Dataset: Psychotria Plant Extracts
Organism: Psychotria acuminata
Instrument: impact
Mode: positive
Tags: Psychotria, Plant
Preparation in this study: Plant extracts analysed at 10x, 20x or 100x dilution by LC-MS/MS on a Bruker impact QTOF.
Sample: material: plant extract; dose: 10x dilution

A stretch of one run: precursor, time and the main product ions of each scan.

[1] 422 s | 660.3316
264.1231 100
164.0706 28
266.1016 15
278.1395 13
265.1256 13
291.1324 13
266.1382 13
280.1158 11
321.1811 10
236.0923 8
277.1903 8
166.0871 7
323.1591 7
178.0818 5
353.1587 4
250.1094 4
224.0912 4
222.1201 4
292.1385 4
322.1832 4
293.1512 3
222.1506 3

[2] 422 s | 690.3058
264.1222 100
308.1127 84
351.1539 69
278.1378 49
178.0863 45
164.0712 29
335.1953 29
265.1269 26
292.1542 26
321.1833 21
307.1600 18
223.1483 17
352.1556 17
309.1189 15
166.0844 15
266.1400 14
363.2067 13
222.1488 12
310.1679 11
277.1942 11
296.1154 10
146.0607 10

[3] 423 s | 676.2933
264.1223 100
294.0955 67
278.1390 64
337.1376 39
178.0866 31
291.2088 27
282.0969 25
164.0708 24
266.1331 23
282.1353 23
208.0975 22
265.1202 22
280.0784 20
335.1946 20
166.0863 18
280.1143 17
236.0938 17
266.1045 16
352.1416 16
217.1340 16
292.1536 16
291.1341 15

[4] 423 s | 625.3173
384.1800 100
352.1532 59
170.0969 51
139.0403 30
385.1819 30
625.3105 22
254.1378 17
593.2885 14
256.1536 14
165.0549 12
320.1277 11
171.0985 10
353.1584 10
292.1347 8
334.1449 8
250.0870 7
169.0883 6
158.0964 6
465.2390 5
179.0720 5
324.1590 5
222.0943 5

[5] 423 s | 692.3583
308.1122 100
264.1226 82
292.1544 71
278.1385 68
351.1538 66
335.1955 40
321.1816 39
178.0865 36
164.0712 35
293.1583 26
266.1398 26
294.0959 24
166.0840 22
265.1246 22
352.1571 21
279.1376 21
296.1460 20
307.1574 19
277.1914 18
310.1661 16
280.1545 16
363.2051 15

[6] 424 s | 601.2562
208.0956 100
209.0983 74
240.1208 42
211.0988 33
241.1265 30
226.1069 29
138.0567 23
180.0743 15
227.1093 15
210.1074 15
170.0941 14
259.1405 14
188.0655 14
212.1008 13
181.1059 13
341.1522 12
141.0544 11
340.1509 11
213.1084 10
262.0988 10
166.0862 10
220.1159 10

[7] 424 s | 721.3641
144.0814 100
307.1424 34
296.1459 18
145.0843 11
309.1523 9
308.1433 9
164.0713 8
324.1828 8
381.1724 7
292.1509 7
268.1552 7
351.1597 6
182.0873 6
264.1526 6
162.0912 5
352.1523 5
385.1785 5
322.1601 5
297.1573 5
330.1302 5
294.0916 5
377.1831 5

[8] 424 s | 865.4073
144.0810 100
307.1439 47
145.0837 13
308.1442 13
309.1551 8
143.0751 8
364.2036 6
164.0718 5
865.4015 4
416.1975 4
221.1266 4
170.1012 3
115.0518 3
211.0976 3
183.0124 3
722.3174 3
210.1072 3
633.3153 3
237.9314 3
310.1654 3
145.0596 3
243.0432 3

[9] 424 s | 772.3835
344.1472 100
345.1539 24
196.0966 16
103.0557 7
332.1465 6
131.0507 5
197.1031 5
144.0781 4
196.1223 4
240.1260 4
252.0826 4
280.1539 4
164.0711 3
236.0874 3
279.0926 3
294.1697 3
222.1136 3
180.1064 3
326.1385 3
314.1357 3
351.1683 3
310.1581 3

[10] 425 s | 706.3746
278.1381 100
164.0706 27
279.1411 16
292.1537 10
280.1530 8
335.1952 8
310.1623 7
144.0812 4
166.0897 4
165.0718 3
293.1571 2
662.3793 2
377.2166 2
307.1422 2

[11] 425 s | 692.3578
278.1385 100
292.1538 91
321.1786 59
264.1205 48
178.0870 38
335.1963 35
164.0717 32
308.1128 30
294.0978 25
291.2077 22
293.1554 21
266.1378 20
351.1532 19
146.0559 17
277.1935 17
166.0853 16
336.1993 16
296.1484 15
310.1665 15
309.1071 14
279.1390 14
220.1319 13

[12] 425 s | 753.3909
144.0814 100
325.1536 59
326.1561 14
145.0846 10
182.0786 8
281.1270 6
385.1741 5
433.1789 5
143.0734 4
211.0972 4
307.1482 4
208.0956 4
470.2057 4
240.1246 3
283.1398 3
330.1324 3
469.2020 3
117.0700 3
296.1276 3
351.1474 3
365.1543 3
363.1595 3

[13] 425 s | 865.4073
144.0813 100
307.1451 80
308.1485 18
145.0843 17
601.2064 11
221.1304 11
309.1515 10
170.0945 9
682.2816 9
310.1629 9
208.0938 8
351.1634 8
364.2004 8
426.1656 7
489.1602 7
489.6664 7
307.2247 7
414.1960 7
98.0565 6
254.1465 6
356.1091 6
400.1404 6

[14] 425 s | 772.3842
344.1477 100
345.1511 21
196.0952 19
144.0812 11
369.1807 11
278.1375 10
391.1314 9
164.0693 9
254.1056 8
222.1120 7
131.0486 7
240.1249 6
197.1047 6
314.1333 6
346.1560 6
188.0654 6
325.1839 6
192.1054 5
399.1577 5
307.6749 5
331.1523 5
218.2006 5

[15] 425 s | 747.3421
188.0707 100
351.1319 32
189.0739 28
221.1276 23
146.0601 23
144.0805 19
469.1934 18
164.0700 14
353.1488 12
365.1490 12
281.1292 11
408.1938 10
118.0641 10
178.0855 9
376.1648 9
147.0655 8
222.1290 7
211.0954 7
307.1442 6
377.1720 6
451.1810 6
160.0762 6

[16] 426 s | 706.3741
278.1388 100
164.0708 26
144.0812 16
279.1420 15
292.1548 14
310.1649 10
280.1499 10
335.1957 9
307.1421 6
178.0857 4
311.1661 4
662.3849 3
165.0752 3
196.0957 3
663.3789 3
308.1447 2
291.2063 2

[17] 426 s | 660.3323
264.1219 100
164.0705 29
278.1377 28
265.1267 17
277.1914 16
321.1803 15
266.1013 11
266.1364 10
280.1209 8
166.0863 6
279.1405 5
178.0857 5
208.0995 5
307.1462 4
323.1613 4
281.1184 4
291.1340 4
240.1179 4
236.0955 3
165.0748 3
222.1449 3
267.1339 3

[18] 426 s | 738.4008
310.1647 100
311.1667 14
196.0958 13
312.1207 6
144.0796 3
312.1680 3
326.1382 2
280.1532 2

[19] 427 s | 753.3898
144.0810 100
325.1534 69
145.0852 17
281.1293 12
146.0609 12
189.0739 12
326.1566 12
188.0701 10
208.0959 9
353.1847 9
385.1969 8
139.0387 7
352.1455 7
180.1000 7
240.1236 7
364.2073 7
391.1150 6
282.1337 6
330.1299 6
331.1516 6
750.3125 6
723.3138 5

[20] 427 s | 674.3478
278.1389 100
208.0945 58
264.1246 57
292.1535 39
240.1221 33
294.0955 30
164.0719 27
234.1500 24
294.1349 23
211.0970 22
280.1494 22
335.1972 19
236.1622 18
435.2271 18
170.0973 18
279.1427 17
166.0863 15
179.0682 15
181.0843 14
436.2243 14
280.0797 14
337.1419 14

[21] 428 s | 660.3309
264.1226 100
164.0703 41
278.1389 22
265.1261 21
266.1006 13
266.1373 10
178.0872 9
321.1817 8
277.1878 8
280.1189 8
208.0990 7
166.0872 6
323.1520 6
291.1367 6
279.1436 5
352.1468 5
250.1042 5
363.1937 5
616.3447 5
236.0939 5
208.1314 5
307.1439 4

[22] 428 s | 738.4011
310.1646 100
312.1231 26
311.1676 22
196.0974 14
144.0814 13
164.0709 8
166.0876 4
369.1768 4
307.1422 4
326.1368 4
344.1495 4
312.1685 4
738.3914 3
280.1533 3
313.1231 3
308.1440 3
131.0498 3

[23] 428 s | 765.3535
188.0718 100
221.1276 50
408.1913 43
144.0805 42
146.0601 29
281.1296 26
178.0875 24
208.0959 21
365.1518 19
189.0751 19
240.1263 18
351.1332 17
190.0831 16
170.0993 15
409.1933 15
364.2026 14
182.0795 14
196.0976 14
145.0816 14
307.1429 12
352.1451 12
347.1750 11

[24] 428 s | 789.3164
465.1997 100
789.3120 68
421.2075 28
757.2850 27
144.0813 20
713.3009 18
466.2074 17
701.3202 17
325.1137 16
297.1335 16
419.1943 15
295.1024 13
405.2131 12
351.1732 11
395.1477 11
294.0992 11
279.1081 10
145.0885 10
496.2071 10
153.0582 10
312.1167 10
208.0951 9

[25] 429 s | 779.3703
188.0708 100
351.1342 30
146.0602 27
189.0736 16
352.1381 12
144.0801 12
164.0706 11
408.1919 9
383.1591 8
221.1278 8
196.0964 7
118.0659 6
353.1464 4
178.0865 4
147.0619 3
307.1429 3
166.0847 3
170.0561 3
222.1325 2
365.1442 2
409.1958 2
160.0762 2

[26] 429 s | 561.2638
208.0971 100
240.1236 36
211.0963 18
138.0551 14
209.0990 14
322.1435 10
241.1253 7
178.0862 7
179.0701 6
221.1271 5
290.1129 4
323.1476 4
139.0412 3
181.0832 3
212.1005 3
144.0806 3
263.1218 3
165.0569 3
167.0676 3
210.1095 3
164.0694 3
177.0510 3

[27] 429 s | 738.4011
310.1642 100
312.1222 21
311.1682 19
196.0976 11
144.0806 8
164.0710 6
307.1451 5
313.1248 5
326.1369 4
197.0994 3
166.0866 3
314.1403 3
280.1528 3
308.1431 3
369.1782 3
312.1663 2
145.0889 2

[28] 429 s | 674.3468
278.1388 100
292.1541 86
294.0987 43
178.0873 38
208.0974 34
144.0813 32
280.1519 29
335.1953 29
279.1428 29
291.2059 28
337.1397 23
236.1645 21
262.1051 16
264.1234 16
266.1395 15
221.1365 15
221.0945 14
293.1588 14
179.0853 14
305.1466 13
336.2011 13
281.1573 13

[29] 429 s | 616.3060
307.1407 100
414.1799 35
572.3146 31
308.1463 22
365.2234 22
208.1134 20
255.1418 19
470.2412 19
349.1928 18
211.0977 17
144.0816 16
232.1116 16
164.0698 16
179.0700 15
221.1416 14
171.1040 14
138.0507 13
225.1323 13
363.2066 13
350.1904 13
180.1023 13
275.1197 13

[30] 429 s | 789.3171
465.2012 100
789.3082 47
325.1175 34
466.1987 32
421.2089 26
701.3300 19
702.3253 17
419.1899 16
757.2919 14
281.1342 14
263.0783 14
326.1272 13
361.1165 13
463.1845 12
233.1042 12
713.2870 12
279.1096 11
433.1710 11
188.0691 11
235.1020 11
409.2171 11
685.3004 11

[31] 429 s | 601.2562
230.0791 100
569.2264 67
262.1031 56
601.2562 56
362.1424 39
208.0958 31
241.1273 30
381.1837 27
252.0977 27
258.1358 26
227.1102 21
570.2377 21
259.1354 18
187.0376 18
190.9176 18
499.1831 18
340.1534 18
260.1326 17
180.0974 17
363.1661 16
210.1013 16
570.2031 16

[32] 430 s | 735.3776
310.1642 100
144.0806 18
311.1659 16
312.1220 11
307.1426 11
196.0967 10
280.1538 6
369.1776 5
145.0846 5
164.0707 5
166.0873 3
326.1359 3
131.0518 3
310.1189 3
350.1626 3
344.1440 2
353.1336 2

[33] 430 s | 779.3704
188.0709 100
146.0605 28
144.0807 24
351.1333 21
221.1286 14
307.1431 14
735.3788 14
189.0741 12
164.0708 9
408.1895 9
178.0849 9
353.1477 6
383.1553 6
592.2927 6
308.1447 5
118.0670 5
736.3769 5
166.0872 5
406.2328 4
352.1396 4
145.0872 4
240.1257 4

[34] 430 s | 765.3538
188.0702 100
221.1277 60
408.1905 50
178.0872 38
146.0603 36
144.0808 26
353.1518 18
189.0749 17
166.0874 17
365.1506 15
409.1931 14
381.1798 14
364.2049 13
180.1055 11
367.1661 10
332.1758 9
222.1295 8
352.1492 7
293.1331 7
354.1499 6
307.1426 6
118.0623 6

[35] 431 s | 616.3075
307.1424 100
308.1446 45
309.1543 43
164.0668 41
208.0966 39
414.1720 38
572.3077 38
221.1421 36
207.1235 36
365.2238 36
172.1097 33
209.1014 32
144.0795 31
240.1244 30
502.2663 29
350.1875 26
363.2057 26
210.1018 25
292.1210 24
130.0611 20
166.0915 20
246.0958 20

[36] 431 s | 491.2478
144.0819 100
491.2410 46
333.1613 38
331.1392 35
348.1714 29
281.1307 29
299.1205 26
166.0784 21
145.0856 19
334.1638 19
169.0734 18
221.1094 18
247.1192 18
301.1404 18
118.0620 17
315.1178 17
180.0706 14
201.9882 14
318.1095 14
316.1502 14
326.1789 14
164.0652 13

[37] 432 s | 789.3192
465.2018 100
789.3120 52
466.2040 28
421.2130 21
325.1181 17
701.3328 14
419.1959 12
702.3334 9
281.1270 9
363.1694 9
713.2985 9
757.2850 8
263.0815 8
467.2065 7
669.3055 6
279.1130 4
745.3206 4
422.2123 4
309.0865 4
758.2830 4
144.0809 4
746.3262 4

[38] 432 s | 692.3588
278.1389 100
321.1816 74
296.1479 48
292.1543 32
335.1953 22
279.1441 21
277.1914 20
322.1829 14
196.0960 13
178.0857 11
291.2057 11
297.1534 10
310.1633 10
208.1340 8
266.1344 7
280.1501 7
166.0868 7
278.1947 6
206.1202 6
234.1478 6
293.1598 6
294.1665 5

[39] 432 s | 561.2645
208.0969 100
240.1212 44
211.0970 23
138.0556 20
209.1021 14
322.1383 12
178.0865 12
181.0863 11
144.0808 10
262.1213 10
221.1256 9
241.1220 9
140.0733 8
213.1037 7
323.1534 7
337.1650 6
170.1002 6
324.1478 6
146.0558 5
179.0688 5
165.0533 5
166.0848 5

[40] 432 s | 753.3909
144.0809 100
325.1544 54
145.0841 13
326.1566 13
182.0810 5
753.3817 5
143.0741 5
208.0940 4
178.0866 3
339.1728 3
188.0685 3
385.1677 3
147.0655 3
144.1104 3
146.0905 3
143.9185 2
189.0755 2
308.1058 2
185.1023 2
167.0787 2
542.2358 2
166.0898 2

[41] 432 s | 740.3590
310.1636 100
312.1221 34
344.1481 26
311.1691 24
326.1411 22
369.1801 20
196.0957 18
164.0700 13
325.1862 9
308.1354 8
131.0477 7
166.0849 7
696.3676 6
178.0906 6
313.1267 6
144.0776 6
107.0499 5
197.0986 5
278.1398 5
314.1403 5
421.2102 5
412.2201 5

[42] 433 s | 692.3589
278.1389 100
321.1793 53
292.1537 31
279.1424 27
277.1897 24
178.0858 22
296.1494 19
335.1942 12
280.1512 11
291.2056 9
322.1829 9
221.1283 8
208.1333 8
266.1390 7
196.0968 7
310.1637 7
164.0705 6
294.1711 6
166.0860 5
293.1560 5
297.1481 5
139.0414 4

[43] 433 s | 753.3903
144.0813 100
325.1538 58
326.1583 13
182.0781 7
145.0842 6
222.1246 4
240.1248 4
146.0903 4
209.1038 4
221.1243 4
188.0702 3
339.1681 3
753.3849 3
190.0716 3
185.1071 3
146.0612 3
143.0755 3
226.0782 3
350.1600 3
655.2317 2
300.1498 2
380.1895 2

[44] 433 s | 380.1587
144.0810 100
372.1448 50
130.0649 47
143.0726 32
155.0609 30
321.0833 29
207.0971 25
103.0527 25
206.0845 24
271.1151 23
183.0899 22
243.0924 20
297.1397 20
235.0871 20
155.0840 20
115.0575 19
182.0890 19
204.0727 19
318.3586 18
314.1289 18
158.0609 17
228.1128 17

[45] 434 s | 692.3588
278.1386 100
321.1811 68
178.0856 20
279.1396 19
277.1901 18
292.1531 14
322.1833 14
335.1977 13
296.1481 13
264.1216 12
266.1404 11
164.0722 8
221.1306 7
208.1323 6
310.1672 6
278.1886 6
280.1508 5
250.1078 5
166.0846 4
336.1984 4
291.2042 3
293.1563 3

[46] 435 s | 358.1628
144.0813 100
217.1041 48
169.0762 36
294.1351 31
349.1532 23
263.1174 15
221.1089 15
237.1017 14
209.1103 14
143.0716 14
155.0745 13
195.0940 12
117.0688 11
170.0826 11
289.1327 10
154.0642 9
247.1277 9
249.1382 8
264.1215 8
145.0830 8
167.0710 8
245.1064 8

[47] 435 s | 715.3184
349.1544 100
587.2634 74
209.1071 27
588.2673 27
350.1560 20
239.1176 14
417.1781 10
289.1333 9
589.2747 9
317.1277 8
281.1270 7
379.1633 7
613.2772 7
210.1065 6
165.0557 6
185.1081 6
418.1779 5
715.3112 4
249.1373 4
144.0811 4
290.1353 4
347.1390 4

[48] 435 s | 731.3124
451.1858 100
281.1292 42
144.0809 34
452.1878 31
307.1436 17
731.3119 13
279.1116 13
365.1494 8
282.1309 5
453.1831 5
297.1235 5
164.0695 5
265.1321 4
261.1046 4
182.0848 4
280.1163 4
433.1756 4
178.0815 3
315.1123 3
262.1110 3
347.1318 3
366.1527 3

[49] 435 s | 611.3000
254.1385 100
208.0970 79
179.0695 76
240.1240 69
211.0960 51
255.1371 28
212.1059 27
144.0766 26
241.1281 25
209.0985 24
154.0831 22
384.1831 21
294.1119 18
273.1520 17
226.1104 16
209.0769 16
236.1008 16
139.0381 16
141.0557 15
108.0424 15
153.0538 14
481.7065 14

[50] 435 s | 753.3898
144.0812 100
325.1531 65
326.1543 35
145.0845 29
339.1680 17
340.1837 12
347.1327 11
281.1242 11
753.3874 10
410.2124 9
188.0728 9
221.1165 8
240.1214 8
182.0780 8
352.1514 8
369.1709 7
556.6889 7
481.2042 7
264.1029 7
180.0793 6
289.1767 6
211.1059 6

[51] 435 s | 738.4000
310.1643 100
144.0812 91
307.1426 26
311.1671 25
312.1219 15
145.0847 12
326.1379 11
369.1767 10
308.1478 8
196.0953 8
280.1519 7
344.1508 6
164.0693 5
166.0845 5
411.2071 4
178.0918 4
738.3890 4
454.2485 4
221.1214 3
131.0524 3
325.1699 3
255.1382 3

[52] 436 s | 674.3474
278.1389 100
164.0714 31
292.1547 25
280.1546 16
279.1410 12
335.1939 7
291.2059 6
178.0886 5
166.0884 4
281.1560 4
222.1505 3
293.1588 3
165.0725 3
294.1668 2
189.1013 2

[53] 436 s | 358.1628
144.0808 100
217.1031 37
169.0762 25
294.1339 24
143.0714 17
145.0838 17
349.1514 17
115.0526 12
208.0989 11
235.1216 11
249.1359 10
170.0847 10
221.1066 10
155.0699 9
103.0543 9
263.1198 9
246.1048 9
195.0963 8
317.1294 8
237.0988 8
118.0642 8
275.1115 7

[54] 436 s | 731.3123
451.1865 100
144.0812 82
281.1279 37
452.1877 28
307.1444 26
279.1133 15
261.1026 14
282.1313 14
365.1487 9
453.1940 7
297.1206 7
143.0682 5
433.1784 5
308.1512 4
208.1018 4
309.1524 4
248.1315 4
220.1219 4
366.1603 4
188.0711 4
349.1520 4
221.1044 4

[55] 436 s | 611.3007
208.0975 100
211.0968 72
240.1255 62
254.1365 48
179.0695 30
138.0573 25
153.0594 22
224.1276 22
272.1501 18
222.1101 17
141.0551 17
255.1426 16
181.0871 15
341.1582 13
241.1252 12
322.1368 12
197.0770 11
352.1583 11
170.0964 11
144.0813 11
354.1692 11
384.1765 11

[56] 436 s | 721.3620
144.0807 100
307.1449 49
281.1265 14
145.0825 12
335.1969 11
308.1470 10
321.1627 9
364.1950 9
369.1788 9
221.1206 8
292.1552 8
309.1580 7
178.0860 7
336.1387 7
721.3600 7
282.1321 6
673.3318 6
391.1278 6
188.0765 6
401.1898 6
143.0738 6
293.1553 6

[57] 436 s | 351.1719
144.0818 100
170.0964 48
154.0604 34
263.1548 25
221.1041 23
250.1377 20
117.0724 18
247.1275 16
273.1371 15
128.0496 15
248.1354 15
168.0822 15
235.1228 15
315.0992 15
128.0639 14
251.1167 13
130.0604 12
306.0297 12
103.9993 11
258.1069 11
246.0802 11
105.0839 11

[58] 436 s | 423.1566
381.1462 100
181.0757 94
287.0897 38
154.0625 33
363.1352 32
409.1372 32
209.0733 24
336.1192 24
260.0702 23
256.1042 23
331.1109 22
259.0890 21
303.0601 21
345.1176 21
306.1550 20
364.1347 19
313.0928 19
285.1024 18
235.0910 18
373.1183 18
216.9766 18
164.0788 18

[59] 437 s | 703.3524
278.1387 100
310.1651 91
292.1549 70
144.0805 57
335.1955 50
701.3318 29
307.1463 22
178.0882 19
280.1535 16
164.0712 15
220.1318 14
326.1367 12
312.1190 12
292.2038 11
251.1572 11
308.1469 10
236.1645 9
311.1629 9
294.1657 8
208.0983 8
336.1991 8
293.1536 8

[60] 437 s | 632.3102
307.1420 100
308.1439 57
586.3234 44
232.1316 34
170.0949 29
309.1521 27
164.0686 25
289.1902 25
587.3389 24
222.1154 23
293.1523 23
352.1469 22
154.0872 22
240.1215 22
250.1092 21
220.0954 20
262.1245 20
156.0805 19
188.0765 19
227.1015 19
221.1389 19
588.3236 19
